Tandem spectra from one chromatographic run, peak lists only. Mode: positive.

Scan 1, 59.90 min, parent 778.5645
(91.053, 7);(93.069, 8);(95.084, 6);(105.069, 5);(107.084, 4);(109.100, 3);(117.068, 2);(119.084, 6);(121.099, 4);(131.084, 4);(133.099, 6);(135.115, 2);(145.099, 3);(147.115, 3);(159.115, 2);(164.006, 4);(184.070, 4);(294.311, 18);(387.284, 100);(392.287, 22);(735.514, 3)

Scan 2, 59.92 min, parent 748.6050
(183.984, 100);(184.977, 27);(185.997, 10);(563.511, 4);(605.659, 5);(606.543, 7);(607.561, 51)

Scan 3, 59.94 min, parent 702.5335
(93.069, 3);(95.084, 11);(97.100, 8);(107.084, 5);(109.100, 8);(111.115, 4);(121.099, 10);(123.115, 4);(135.115, 9);(139.110, 2);(149.130, 5);(247.238, 4);(265.249, 5);(266.280, 20);(311.254, 5);(313.269, 5);(339.284, 100);(364.256, 16)

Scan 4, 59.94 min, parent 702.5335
(339.306, 25);(364.260, 100);(390.304, 4);(392.301, 5);(684.605, 15)

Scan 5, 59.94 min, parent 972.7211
(123.950, 5);(177.983, 5);(184.070, 28);(187.130, 5);(228.209, 5);(250.249, 17);(251.253, 16);(262.249, 100);(263.252, 68);(264.266, 45);(280.259, 9);(281.260, 7);(337.807, 5);(457.027, 4);(493.918, 5);(545.379, 4);(629.600, 8);(630.600, 17);(632.612, 7);(638.174, 5);(773.165, 6)

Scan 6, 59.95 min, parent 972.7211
(262.233, 3);(385.429, 3);(618.847, 3);(628.583, 8);(629.671, 15);(630.705, 56);(631.526, 4);(632.948, 3);(646.749, 7);(647.642, 11);(648.717, 28);(789.637, 2);(791.980, 2);(792.877, 4);(810.674, 23);(954.770, 100);(955.585, 2);(972.725, 10)

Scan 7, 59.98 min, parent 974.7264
(370.292, 3);(630.616, 4);(631.657, 7);(632.655, 19);(649.752, 8);(650.639, 6);(810.704, 2);(812.227, 3);(851.635, 3);(914.641, 3);(944.181, 3);(954.234, 2);(956.747, 100);(957.862, 5)

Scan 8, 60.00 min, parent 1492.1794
(605.604, 10);(718.738, 2);(719.647, 3);(720.638, 22);(734.698, 6);(744.585, 4);(745.755, 10);(746.663, 100);(747.734, 8);(760.639, 17);(772.665, 28);(773.682, 5);(786.716, 5);(929.790, 6);(1433.226, 5)

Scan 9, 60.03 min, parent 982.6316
(281.906, 20);(283.325, 16);(388.041, 23);(504.467, 21);(606.676, 20);(640.574, 23);(658.695, 27);(666.360, 18);(726.177, 29);(728.540, 33);(729.617, 40);(736.688, 27);(764.452, 28);(788.793, 36);(796.665, 32);(811.954, 15);(834.967, 17);(836.732, 44);(859.602, 100);(895.565, 19);(908.792, 16);(923.143, 71);(924.668, 21);(938.573, 26);(946.923, 43);(964.424, 20);(965.158, 50);(965.794, 19)

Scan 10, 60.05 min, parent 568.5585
(95.084, 3);(109.100, 3);(254.281, 2);(266.281, 26);(284.291, 71);(302.301, 9);(532.538, 8);(550.548, 100)

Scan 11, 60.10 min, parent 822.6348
(183.980, 100);(639.633, 5);(681.657, 13);(699.499, 3);(713.843, 4);(725.063, 4);(763.581, 22);(766.660, 3);(779.555, 2)

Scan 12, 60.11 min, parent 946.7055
(360.259, 9);(364.206, 5);(397.370, 11);(427.430, 5);(476.436, 6);(492.255, 33);(504.443, 13);(519.539, 12);(604.778, 9);(621.804, 13);(680.469, 11);(689.674, 6);(706.542, 9);(723.484, 13);(751.541, 17);(758.627, 14);(763.523, 11);(784.565, 42);(806.786, 9);(823.691, 5);(886.735, 29);(903.001, 11);(908.380, 8);(910.258, 10);(917.733, 13);(920.305, 17);(928.715, 100);(929.832, 26)

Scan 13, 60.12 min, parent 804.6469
(184.030, 98);(198.047, 6);(223.105, 40);(418.319, 65);(465.385, 10);(500.071, 26);(518.604, 32);(551.511, 35);(570.094, 18);(601.734, 32);(622.459, 25);(641.624, 37);(680.810, 5);(681.438, 84);(713.668, 32);(720.415, 42);(748.462, 70);(761.576, 55);(786.974, 26);(787.660, 100)

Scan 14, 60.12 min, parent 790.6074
(124.998, 6);(184.070, 100);(185.074, 33);(186.075, 23);(187.078, 3)

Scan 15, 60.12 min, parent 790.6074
(184.071, 100);(185.095, 41);(186.073, 53);(256.098, 4);(262.191, 12);(385.351, 4);(409.451, 4);(492.498, 6);(507.458, 9);(524.375, 16);(526.527, 12);(527.435, 11);(535.416, 17);(537.343, 5);(550.518, 3);(605.703, 8);(606.545, 10);(611.636, 27);(613.777, 17);(628.725, 10);(629.616, 10);(650.490, 9);(667.059, 11);(668.575, 4);(731.532, 5);(734.074, 9);(748.697, 10);(756.488, 8)

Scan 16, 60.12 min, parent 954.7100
(252.265, 14);(264.265, 100);(265.269, 2);(282.275, 14);(600.599, 3);(612.599, 5);(614.614, 8);(630.609, 7)

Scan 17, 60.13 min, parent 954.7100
(264.254, 44);(366.364, 2);(600.747, 7);(612.657, 100);(614.695, 17);(630.648, 92);(792.724, 10)

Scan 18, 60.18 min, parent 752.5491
(184.029, 3);(203.180, 3);(264.196, 5);(294.314, 3);(361.348, 22);(364.245, 18);(386.409, 3);(389.413, 12);(390.295, 4);(392.222, 100);(484.367, 5);(524.507, 2);(565.593, 2);(572.671, 13);(593.798, 3);(605.704, 4);(611.677, 9);(627.597, 78);(628.647, 56);(629.502, 6);(654.552, 14);(693.582, 4);(694.541, 4);(708.476, 45);(709.580, 26);(733.797, 7);(734.578, 23);(735.600, 13)

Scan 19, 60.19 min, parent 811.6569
(184.083, 19);(184.924, 3);(208.109, 3);(504.405, 2);(605.617, 2);(618.766, 2);(627.628, 4);(628.750, 12);(629.713, 18);(632.820, 8);(650.830, 5);(689.456, 2);(725.605, 5);(752.720, 10);(753.643, 100);(769.554, 2);(770.510, 3);(782.982, 3);(794.854, 4)

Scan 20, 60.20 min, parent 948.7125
(492.434, 3);(494.535, 4);(503.478, 2);(538.513, 3);(604.907, 4);(605.718, 11);(606.677, 13);(624.816, 5);(750.658, 3);(765.096, 3);(786.698, 3);(795.199, 2);(825.677, 16);(832.555, 3);(876.884, 3);(888.700, 2);(889.683, 3);(890.624, 3);(905.626, 2);(930.760, 100);(931.787, 5)

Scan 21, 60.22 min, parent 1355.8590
(440.026, 11);(560.232, 5);(611.236, 28);(632.738, 36);(648.752, 63);(740.568, 8);(768.391, 51);(769.317, 18);(815.208, 32);(837.811, 11);(889.907, 20);(908.003, 11);(932.609, 27);(974.790, 46);(1020.348, 36);(1067.254, 20);(1101.183, 9);(1152.987, 11);(1154.187, 30);(1182.240, 25);(1193.948, 55);(1280.131, 13);(1296.130, 33);(1310.865, 25);(1320.297, 27);(1324.502, 8);(1338.029, 100)

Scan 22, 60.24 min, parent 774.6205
(184.037, 100);(185.034, 23);(186.049, 9);(510.519, 3);(633.660, 5);(731.566, 11)

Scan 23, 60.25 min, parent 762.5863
(184.017, 100);(185.013, 11);(266.302, 3);(454.254, 2);(506.274, 2);(524.482, 3);(552.612, 2);(588.630, 2);(616.752, 3);(638.720, 8)

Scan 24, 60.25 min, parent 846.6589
(184.131, 20);(437.206, 6);(479.472, 3);(482.300, 7);(492.527, 4);(517.574, 6);(548.305, 5);(564.315, 5);(565.781, 5);(592.570, 6);(595.494, 13);(606.261, 4);(639.704, 11);(663.532, 8);(683.754, 17);(703.608, 8);(704.541, 4);(722.621, 6);(758.519, 6);(762.731, 7);(768.873, 6);(769.564, 6);(776.615, 4);(786.879, 32);(787.806, 100);(803.775, 9);(810.688, 8);(828.766, 28)

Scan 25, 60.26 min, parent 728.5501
(93.069, 2);(95.084, 10);(97.100, 5);(107.084, 3);(109.100, 7);(111.115, 2);(121.100, 6);(123.115, 4);(129.053, 3);(133.099, 2);(135.115, 5);(149.130, 3);(245.223, 3);(247.238, 2);(263.234, 2);(265.249, 3);(292.296, 7);(294.311, 7);(337.269, 74);(339.285, 100);(364.256, 4);(365.300, 17);(390.272, 17);(392.287, 13)

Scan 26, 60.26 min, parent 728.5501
(312.232, 6);(339.231, 12);(364.273, 21);(390.317, 100);(392.400, 71);(434.363, 12);(445.458, 10);(472.155, 7);(484.376, 6);(506.047, 8);(531.542, 6);(534.405, 6);(538.080, 7);(562.305, 7);(593.789, 6);(604.722, 7);(609.179, 6);(611.815, 7);(668.519, 42);(669.634, 41);(670.387, 12);(684.642, 9);(685.526, 22);(692.115, 6);(697.052, 8);(698.572, 13);(710.016, 7);(710.720, 58)

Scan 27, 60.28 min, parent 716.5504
(184.071, 35);(280.296, 3);(311.254, 2);(325.270, 31);(339.285, 100);(353.300, 15);(364.256, 3);(378.272, 17);(392.287, 5)

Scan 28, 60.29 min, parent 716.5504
(183.992, 10);(325.339, 6);(339.307, 28);(353.357, 4);(364.247, 19);(378.225, 100);(392.264, 34);(406.290, 4);(503.288, 2);(575.551, 5);(656.659, 2);(697.932, 2);(698.616, 21);(699.601, 2)

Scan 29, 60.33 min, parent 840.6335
(184.016, 100);(185.147, 8);(224.256, 5);(348.265, 6);(393.235, 16);(401.031, 3);(456.241, 4);(522.376, 5);(559.240, 6);(560.628, 9);(576.285, 7);(635.962, 7);(642.595, 3);(645.719, 7);(647.863, 3);(655.978, 16);(657.882, 10);(717.621, 15);(753.006, 7);(754.567, 6);(780.624, 10);(781.678, 20);(782.674, 24);(784.749, 8);(816.821, 9);(822.952, 15);(824.513, 3);(828.134, 7)

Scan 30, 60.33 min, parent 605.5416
(93.069, 9);(95.084, 72);(97.100, 37);(107.084, 9);(109.100, 49);(111.079, 3);(111.115, 22);(121.099, 32);(123.115, 24);(125.131, 4);(135.115, 31);(137.131, 11);(149.130, 13);(151.146, 7);(153.125, 5);(163.146, 7);(165.161, 6);(223.048, 3);(247.238, 13);(249.254, 3);(264.265, 16);(265.250, 23);(267.264, 9);(271.202, 8);(279.110, 13);(282.274, 3);(335.172, 5);(605.541, 100)

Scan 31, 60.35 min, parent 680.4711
(231.045, 6);(278.348, 6);(309.341, 14);(311.279, 25);(345.317, 6);(385.310, 7);(534.378, 8);(535.323, 7);(537.602, 10);(539.624, 11);(568.633, 6);(576.711, 5);(583.811, 7);(601.607, 5);(603.917, 7);(606.392, 17);(608.253, 8);(624.663, 16);(635.725, 10);(636.401, 5);(637.416, 5);(638.488, 8);(644.496, 7);(645.502, 10);(648.429, 5);(657.780, 6);(662.624, 100);(663.600, 89)

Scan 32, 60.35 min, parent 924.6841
(118.895, 7);(181.188, 6);(184.070, 100);(207.994, 10);(244.029, 6);(246.810, 7);(261.227, 7);(264.133, 6);(278.808, 6);(279.084, 6);(307.776, 6);(310.000, 12);(350.385, 8);(477.958, 6);(495.281, 6);(560.519, 6);(803.359, 7)

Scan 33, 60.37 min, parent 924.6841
(359.374, 21);(465.281, 27);(490.478, 33);(518.260, 61);(592.419, 21);(615.647, 16);(632.451, 16);(642.283, 16);(654.529, 16);(717.616, 25);(730.541, 15);(735.706, 14);(738.681, 26);(739.616, 24);(741.684, 24);(742.621, 52);(801.665, 16);(815.806, 14);(824.552, 15);(839.752, 80);(842.851, 17);(864.542, 100);(865.790, 79);(866.748, 20);(904.588, 28);(906.046, 48);(906.820, 80);(908.541, 24)

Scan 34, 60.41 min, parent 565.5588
(281.292, 24);(282.275, 96);(299.302, 37);(309.322, 24);(310.306, 100);(327.332, 37);(565.555, 2)

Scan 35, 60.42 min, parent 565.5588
(281.290, 83);(282.307, 14);(299.321, 23);(309.323, 100);(310.308, 18);(327.279, 29);(335.397, 3);(509.290, 3);(547.748, 20)

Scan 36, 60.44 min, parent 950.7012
(208.018, 18);(346.180, 17);(532.895, 21);(576.887, 14);(605.611, 14);(659.799, 18);(660.579, 15);(666.406, 23);(668.784, 21);(669.813, 14);(709.630, 21);(768.740, 59);(827.540, 65);(842.169, 26);(851.894, 35);(854.691, 19);(855.930, 22);(890.671, 67);(891.779, 100);(906.931, 15);(907.761, 24);(920.819, 15);(928.523, 24);(932.167, 54);(932.890, 84);(933.825, 49);(941.212, 16);(942.530, 39)

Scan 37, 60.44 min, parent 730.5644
(95.084, 8);(97.100, 7);(109.100, 6);(111.115, 4);(121.100, 6);(123.115, 3);(135.115, 6);(149.130, 4);(184.071, 44);(247.239, 2);(265.249, 4);(266.280, 4);(294.312, 11);(337.270, 4);(338.273, 5);(339.285, 100);(340.288, 8);(341.291, 5);(353.300, 4);(364.257, 5);(367.316, 33);(392.287, 16);(589.549, 5)

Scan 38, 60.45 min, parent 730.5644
(184.094, 10);(339.305, 23);(340.313, 3);(364.226, 31);(365.419, 3);(367.380, 9);(390.407, 7);(391.271, 8);(392.272, 100);(393.302, 8);(589.666, 50);(605.623, 2);(633.707, 3);(670.702, 3);(671.612, 3);(711.516, 3);(712.610, 33);(713.774, 5)

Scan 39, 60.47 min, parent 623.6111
(353.341, 3);(511.337, 2);(565.577, 100);(566.311, 4);(567.306, 9);(595.349, 3);(605.606, 56)

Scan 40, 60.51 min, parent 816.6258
(183.988, 100);(184.998, 25);(185.975, 6);(631.668, 3);(693.525, 3);(757.538, 27);(798.633, 5)

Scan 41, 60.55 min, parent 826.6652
(184.084, 18);(514.599, 4);(528.286, 3);(530.536, 4);(556.444, 3);(569.607, 3);(570.453, 3);(626.588, 3);(629.841, 3);(685.830, 2);(728.754, 4);(767.575, 100);(783.565, 6);(805.129, 2);(810.073, 5)

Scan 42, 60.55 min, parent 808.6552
(95.084, 2);(146.980, 3);(184.071, 10);(252.265, 20);(264.265, 100);(266.280, 3);(282.275, 11);(616.594, 4);(628.593, 12);(630.609, 6);(646.603, 3)

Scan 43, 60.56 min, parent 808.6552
(264.245, 3);(616.723, 6);(628.659, 100);(629.320, 3);(630.675, 11);(646.644, 40)

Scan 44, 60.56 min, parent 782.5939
(146.980, 11);(184.071, 12);(247.238, 3);(252.265, 15);(264.265, 100);(282.275, 8);(338.337, 3);(356.347, 6);(389.300, 4);(390.303, 8);(391.306, 6);(577.553, 6);(590.578, 9);(599.480, 5);(599.556, 2);(602.578, 36);(604.593, 11);(620.589, 10);(723.522, 24);(782.586, 6)

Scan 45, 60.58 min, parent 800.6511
(184.022, 100);(185.074, 16);(186.105, 5);(240.006, 2);(337.126, 3);(414.191, 7);(438.361, 3);(530.696, 4);(548.439, 3);(593.727, 4);(600.583, 3);(615.776, 2);(637.784, 3);(638.750, 6);(659.617, 15);(677.410, 6);(678.609, 3);(741.632, 15);(756.599, 2);(757.691, 41);(777.642, 2);(782.570, 8);(783.533, 3)

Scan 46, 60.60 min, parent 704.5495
(95.084, 3);(109.100, 2);(184.071, 11);(239.233, 3);(257.244, 4);(294.312, 6);(313.269, 100);(341.300, 9);(392.287, 16)

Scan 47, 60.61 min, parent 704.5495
(313.248, 18);(341.300, 2);(364.261, 9);(392.272, 100);(392.874, 4);(563.556, 5);(686.568, 15)

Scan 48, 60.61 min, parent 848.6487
(124.998, 2);(184.071, 56);(848.647, 100)

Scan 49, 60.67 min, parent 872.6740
(184.061, 26);(310.014, 18);(445.425, 7);(464.392, 64);(465.379, 15);(490.451, 19);(492.380, 10);(548.572, 9);(563.637, 7);(588.196, 10);(589.669, 11);(590.926, 9);(606.511, 7);(630.765, 6);(687.678, 28);(731.693, 14);(736.615, 7);(747.169, 7);(749.633, 6);(790.620, 7);(811.935, 30);(812.658, 34);(813.696, 100);(814.619, 6);(829.533, 20);(854.765, 31);(855.680, 21);(860.844, 9)

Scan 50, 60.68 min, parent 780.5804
(91.053, 2);(93.069, 5);(95.084, 5);(105.068, 2);(107.084, 3);(109.100, 3);(119.084, 3);(121.099, 6);(133.099, 2);(135.115, 3);(294.311, 12);(389.299, 100);(392.286, 18)

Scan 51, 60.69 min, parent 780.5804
(389.307, 38);(392.264, 100);(762.615, 22)

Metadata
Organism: Homo sapiens
MS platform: LTQ Orbitrap Velos
Material: cultured lung cells, lipid extract
Extract: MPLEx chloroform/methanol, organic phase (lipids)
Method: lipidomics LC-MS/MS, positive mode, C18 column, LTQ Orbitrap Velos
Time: 48 h
Treatment: pandemic H1N1 influenza virus (Cal04)
Strain: Calu-3
Study: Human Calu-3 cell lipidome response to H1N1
